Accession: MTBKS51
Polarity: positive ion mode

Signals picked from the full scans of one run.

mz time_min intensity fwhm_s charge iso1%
374.082 2.10 5.1e1 4 - -
241.156 2.10 4.1e1 6 - -
613.183 2.11 3.9e1 12 - -
307.076 2.11 5.2e1 6 - -
141.958 2.13 1.0e2 97 1 13
229.151 2.14 5.2e1 5 - -
210.074 2.16 5.9e1 4 - -
342.136 2.18 1.4e2 3 1 23
307.089 2.23 5.9e1 4 - -
303.083 2.24 5.2e1 5 - -
319.045 2.24 3.9e1 5 - -
282.152 2.25 6.8e1 4 - -
132.047 2.26 7.5e1 6 - -
318.050 2.26 5.1e1 2 - -
347.008 2.27 4.9e1 5 - -
323.061 2.29 5.5e1 3 2 26
356.013 2.32 4.3e1 3 - -
286.139 2.33 7.7e1 6 - -
534.137 2.33 6.4e1 5 - -
435.182 2.38 4.9e1 3 - -
191.030 2.40 7.1e1 2 - -
208.061 2.40 5.9e1 3 - -
163.041 2.40 5.0e1 3 - -
508.144 2.41 1.3e2 3 - -
568.163 2.41 1.1e2 2 - -
552.163 2.43 9.3e1 3 - -
509.162 2.43 5.0e1 4 - -
125.022 2.44 5.2e1 3 - -
357.995 2.44 5.2e1 3 - -
329.058 2.45 8.6e1 3 - -
138.055 2.46 8.0e1 5 - -
111.043 2.46 4.4e1 3 - -
223.055 2.46 3.7e1 6 - -
508.142 2.50 1.0e2 4 - -
327.047 2.51 9.9e1 3 - -
306.113 2.51 3.8e1 3 - -
750.041 2.52 1.1e2 3 - -
311.071 2.52 1.1e2 5 - -
109.028 2.52 6.2e1 3 - -
752.047 2.52 4.4e1 3 - -
